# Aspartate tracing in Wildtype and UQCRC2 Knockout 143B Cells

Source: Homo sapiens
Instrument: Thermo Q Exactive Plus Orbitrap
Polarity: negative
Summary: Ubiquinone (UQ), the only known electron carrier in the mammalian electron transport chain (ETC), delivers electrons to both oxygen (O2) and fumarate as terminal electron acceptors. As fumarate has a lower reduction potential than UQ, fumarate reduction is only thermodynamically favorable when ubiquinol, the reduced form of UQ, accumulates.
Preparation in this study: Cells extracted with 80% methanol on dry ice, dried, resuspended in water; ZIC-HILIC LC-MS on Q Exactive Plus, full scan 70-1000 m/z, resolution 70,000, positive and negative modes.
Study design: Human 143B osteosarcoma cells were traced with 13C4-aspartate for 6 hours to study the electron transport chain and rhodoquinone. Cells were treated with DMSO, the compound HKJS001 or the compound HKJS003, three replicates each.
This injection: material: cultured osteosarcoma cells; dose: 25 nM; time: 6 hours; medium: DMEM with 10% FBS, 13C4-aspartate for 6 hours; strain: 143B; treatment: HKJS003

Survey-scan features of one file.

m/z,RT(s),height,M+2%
404.999,607,3.6e4,-
105.033,607,3.5e4,-
137.939,607,3.2e4,-
313.164,607,3.0e4,-
316.954,607,2.7e4,-
153.054,607,2.6e4,-
403.900,607,2.5e4,-
535.037,607,1.1e5,-
499.900,607,3.8e4,-
305.924,607,2.3e4,-
281.978,609,1.8e5,-
406.004,609,1.2e5,-
303.960,609,8.0e4,-
194.900,609,5.2e4,-
84.008,609,3.6e4,-
156.102,609,3.4e4,-
109.028,609,3.4e4,-
156.935,609,3.1e4,-
219.035,609,3.0e4,-
201.149,609,2.7e4,-
421.911,609,2.7e4,-
491.085,609,2.4e4,-
282.020,609,8.5e4,-
255.912,609,4.5e4,-
256.909,609,3.3e4,-
341.944,609,3.2e4,-
317.098,609,2.8e4,-
116.927,610,1.9e5,-
403.998,610,9.2e4,-
272.000,610,7.4e4,-
255.196,610,6.0e4,-
95.024,610,5.8e4,-
139.075,610,5.7e4,-
226.995,610,5.3e4,-
308.978,610,3.6e4,-
323.934,610,3.2e4,-
144.073,610,3.1e4,-
211.169,610,2.9e4,-
150.055,610,2.5e4,-
211.000,610,2.5e4,-
97.064,610,2.5e4,-
157.129,612,7.1e4,-
296.869,612,6.6e4,-
179.883,612,4.6e4,-
136.995,612,3.7e4,-
323.028,612,3.3e4,-
354.838,612,2.9e4,-
179.070,612,2.4e4,-
149.008,613,1.0e5,-
289.115,613,6.8e4,-
157.115,613,6.0e4,-
193.064,613,5.1e4,-
587.029,613,4.8e4,-
132.866,613,3.9e4,-
172.097,613,3.2e4,-
164.107,613,3.0e4,-
685.006,613,9.2e4,-
125.898,614,9.2e4,-
118.040,614,4.7e4,-
152.985,616,8.3e4,-
454.838,616,4.5e4,-
108.020,616,4.0e4,-
198.904,617,3.3e4,-
150.066,617,2.8e4,-
190.054,617,2.7e4,-
444.031,617,2.6e4,-
427.075,617,2.4e4,-
319.043,619,1.0e5,-
186.084,619,2.8e4,-
349.053,620,1.2e5,-
362.050,620,7.9e4,-
127.039,620,4.4e4,-
90.932,620,3.2e4,-
601.243,621,3.9e4,-
125.899,622,9.1e4,-
133.086,622,3.1e4,-
454.975,622,2.8e4,-
480.999,622,2.7e4,-
519.051,622,1.0e5,-
445.014,622,2.8e4,-
358.947,623,8.1e4,-
476.958,623,5.7e4,-
426.083,623,4.9e4,-
199.000,623,4.6e4,-
156.065,623,4.1e4,-
336.999,623,3.6e4,-
164.115,623,3.5e4,-
156.102,623,3.2e4,-
262.962,623,2.7e4,-
105.054,623,2.7e4,-
152.070,623,2.7e4,-
563.112,623,1.5e5,9
615.259,623,7.9e4,-
398.955,623,4.4e4,-
574.921,623,3.0e4,-
523.057,623,2.8e4,-
473.081,623,2.6e4,-
378.981,625,1.2e5,-
136.042,625,8.6e4,-
416.966,625,7.0e4,-
489.076,625,5.6e4,-
478.921,625,5.3e4,-
289.086,625,3.9e4,-
105.018,625,3.8e4,-
380.944,625,3.5e4,-
426.011,625,3.1e4,-
168.049,625,2.7e4,-
113.034,625,2.6e4,-
487.211,625,2.6e4,-
153.054,625,2.4e4,-
443.016,625,1.1e5,-
629.274,625,9.9e4,8
461.026,625,3.8e4,-
643.290,625,3.8e4,-
325.065,625,3.6e4,-
423.042,625,2.9e4,-
306.092,625,2.6e4,-
179.048,626,6.8e4,-
307.096,626,6.5e4,-
566.105,626,3.7e4,-
403.008,628,7.0e4,-
276.091,628,4.1e4,-
569.238,628,3.4e4,-
141.018,628,2.9e4,-
273.013,628,2.8e4,-
501.227,628,3.0e4,-
545.102,629,4.3e4,-
151.075,629,3.5e4,-
214.188,629,2.5e4,-
402.010,629,7.4e4,-
126.091,630,3.2e4,-
201.149,630,2.8e4,-
137.939,630,2.4e4,-
216.915,632,7.8e4,-
356.861,632,7.5e4,-
167.106,632,4.3e4,-
108.020,632,3.7e4,-
197.154,632,3.4e4,-
133.086,632,2.8e4,-
175.945,632,2.6e4,-
152.034,632,2.5e4,-
250.866,632,2.4e4,-
195.138,632,2.4e4,-
360.970,632,2.4e4,-
255.246,632,5.0e4,-
125.899,633,9.2e4,-
118.950,633,8.8e4,-
131.034,633,8.0e4,-
157.128,633,7.2e4,-
198.113,633,2.3e4,-
238.897,635,5.2e4,-
234.913,636,1.5e5,-
289.067,636,8.8e4,-
312.891,636,5.9e4,-
226.941,636,4.4e4,-
220.899,636,4.0e4,-
84.008,636,4.0e4,-
198.904,636,4.0e4,-
170.081,636,3.9e4,-
196.928,636,3.9e4,-
82.040,636,3.7e4,-
158.943,636,3.5e4,-
428.016,637,2.7e4,-
132.055,638,1.8e5,-
91.029,638,8.0e4,-
271.057,638,7.1e4,-
136.050,638,5.5e4,-
170.117,638,4.8e4,-
150.066,638,4.5e4,-
189.077,638,3.1e4,-
374.846,638,2.9e4,-
396.853,638,2.7e4,-
352.861,638,2.5e4,-
446.009,638,2.4e4,-
238.910,638,2.3e4,-
107.035,639,2.1e5,-
120.055,639,6.6e4,-
93.000,639,3.5e4,-
274.872,641,1.9e5,-
87.044,641,1.8e5,-
426.035,641,4.3e4,-
255.246,641,4.2e4,-
168.049,641,3.5e4,-
186.084,641,3.1e4,-
176.889,641,2.7e4,-
188.100,641,2.6e4,-
187.061,641,2.5e4,-
318.876,641,2.5e4,-
252.924,641,7.4e4,-
338.066,642,2.0e5,7
118.997,642,1.0e5,-
121.051,642,6.9e4,-
134.035,642,6.2e4,-
122.035,642,5.8e4,-
276.895,642,5.3e4,-
81.044,642,4.5e4,-
124.050,642,4.1e4,-
184.097,642,3.9e4,-
107.043,642,3.7e4,-
165.054,642,3.7e4,-
108.020,642,3.5e4,-
125.034,642,2.6e4,-
149.008,644,1.7e5,-
80.964,644,9.1e4,-
139.006,644,7.2e4,-
181.086,644,3.9e4,-
275.872,644,3.5e4,-
153.054,644,3.2e4,-
125.899,645,1.1e5,-
157.129,645,6.1e4,-
214.832,645,4.0e4,-
196.902,645,3.4e4,-
108.020,645,3.3e4,-
130.058,645,2.6e4,-
156.102,647,4.0e4,-
150.001,647,3.9e4,-
655.109,647,3.0e4,-
172.097,647,2.5e4,-
134.016,647,2.5e4,-
614.155,648,1.5e5,11
709.121,648,7.9e4,-
765.040,648,3.5e4,-
133.086,648,2.5e4,-
670.061,649,4.7e4,-
304.060,649,3.3e4,-
610.112,649,2.9e4,-
633.127,651,2.3e5,10
157.128,651,5.2e4,-
333.028,651,3.1e4,-
78.965,651,2.3e4,-
236.023,651,1.5e5,-
671.056,651,2.6e4,-
669.060,652,1.6e5,-
127.111,652,5.1e4,-
731.102,652,5.0e4,-
649.100,652,4.2e4,-
406.001,652,2.5e4,-
275.088,654,2.3e5,-
166.974,654,8.0e4,-
105.054,654,3.1e4,-
133.086,654,2.5e4,-
186.157,654,2.4e4,-
145.051,655,2.3e5,-
94.036,655,2.2e5,-
83.024,655,2.1e5,-
74.023,655,1.5e5,-
148.050,655,1.5e5,-
122.035,655,1.4e5,-
91.029,655,1.0e5,-
136.050,655,9.9e4,-
80.964,655,9.6e4,-
92.024,655,9.5e4,-
163.061,655,9.4e4,-
133.051,655,9.2e4,-
157.129,655,7.6e4,-
123.055,655,7.3e4,-
81.044,655,7.2e4,-
105.044,655,7.1e4,-
107.024,655,6.8e4,-
108.020,655,6.2e4,-
186.077,655,6.1e4,-
150.066,655,6.1e4,-
82.040,655,5.9e4,-
175.061,655,5.7e4,-
137.034,655,4.7e4,-
198.077,655,3.9e4,-
196.902,655,3.9e4,-
156.102,655,3.3e4,-
117.074,655,2.9e4,-
126.018,655,2.8e4,-
588.074,656,6.1e4,-
134.893,657,2.2e5,-
272.883,657,1.1e5,-
118.040,657,9.0e4,-
134.035,657,9.0e4,-
121.051,657,8.5e4,-
120.055,657,7.3e4,-
168.980,657,5.6e4,-
189.077,657,5.5e4,-
243.062,657,4.6e4,-
135.893,657,3.5e4,-
187.061,657,3.1e4,-
127.002,657,2.5e4,-
273.883,657,2.4e4,-
262.076,658,3.8e4,-
198.904,658,2.6e4,-
113.034,660,8.2e4,-
189.003,660,8.0e4,-
273.001,660,3.9e4,-
504.944,660,3.8e4,-
350.860,660,2.8e4,-
266.900,660,2.7e4,-
137.939,660,2.5e4,-
125.899,661,1.1e5,-
192.910,661,5.6e4,-
198.892,661,2.4e4,-
265.086,661,3.7e4,-
251.070,663,1.0e5,-
233.059,663,6.3e4,-
352.849,663,4.6e4,-
259.012,663,3.9e4,-
504.929,663,9.9e4,-
269.039,664,3.5e4,-
602.920,664,2.8e4,-
214.832,664,2.8e4,-
99.080,664,2.4e4,-
83.024,665,1.3e5,-
228.920,665,3.3e4,-
197.154,665,2.9e4,-
194.900,665,2.9e4,-
168.989,665,2.9e4,-
312.855,665,2.8e4,-
505.931,665,2.6e4,-
211.169,665,2.6e4,-
105.018,665,2.4e4,-
275.017,666,2.2e5,-
485.971,666,1.3e5,-
624.887,666,2.5e4,-
88.987,667,1.2e5,-
442.017,667,6.8e4,-
127.896,667,5.5e4,-
345.024,667,3.3e4,-
133.086,667,3.1e4,-
144.065,667,3.0e4,-
139.111,667,3.0e4,-
80.964,668,8.9e4,-
108.020,668,3.4e4,-
109.028,668,2.6e4,-
194.936,670,1.4e5,-
157.115,670,6.3e4,-
398.955,670,6.2e4,-
458.948,670,3.9e4,-
478.922,670,3.1e4,-
602.906,670,2.9e4,-
252.914,671,3.5e4,-
251.961,671,3.4e4,-
236.893,671,3.4e4,-
290.967,671,3.2e4,-
82.040,671,3.1e4,-
372.984,671,3.1e4,-
108.020,671,3.0e4,-
174.936,673,2.2e5,-
105.934,673,8.6e4,-
138.969,673,4.3e4,-
187.061,673,3.0e4,-
153.054,673,2.8e4,-
127.050,673,2.7e4,-
196.922,673,2.7e4,-
184.097,673,2.6e4,-
141.018,673,2.5e4,-
556.910,673,2.8e4,-
87.007,674,1.7e5,-
157.129,674,5.2e4,-
116.933,674,4.3e4,-
107.933,674,4.2e4,-
79.956,674,3.7e4,-
119.033,674,3.3e4,-
97.958,674,3.3e4,-
376.944,674,2.9e4,-
149.059,674,2.8e4,-
122.043,674,2.7e4,-
360.970,675,1.5e5,-
404.043,675,8.9e4,-
436.955,675,3.9e4,-
196.884,676,1.5e5,-
98.954,676,1.5e5,-
118.941,676,7.4e4,-
143.034,676,3.4e4,-
166.086,676,2.5e4,-
216.909,677,6.8e4,-
458.935,677,5.6e4,-
98.963,677,3.0e4,-
127.013,677,2.7e4,-
152.070,677,2.7e4,-
177.021,679,1.1e5,-
216.918,679,7.6e4,-
308.048,679,4.6e4,-
254.903,679,3.8e4,-
151.075,679,2.9e4,-
214.188,679,2.5e4,-
191.009,680,4.5e4,-
353.898,680,3.5e4,-
230.963,680,2.6e4,-
133.031,682,7.1e4,-
191.106,682,2.6e4,-
115.021,683,8.3e4,-
105.018,683,3.2e4,-
78.965,683,2.5e4,-
503.944,683,2.5e4,-
165.054,683,2.5e4,-
481.977,684,2.0e5,-
604.069,684,7.2e4,-
108.020,684,2.8e4,-
194.029,686,1.2e5,-
122.035,686,8.9e4,-
134.035,686,7.5e4,-
148.050,686,7.2e4,-
118.040,686,7.1e4,-
130.040,686,6.5e4,-
136.050,686,6.3e4,-
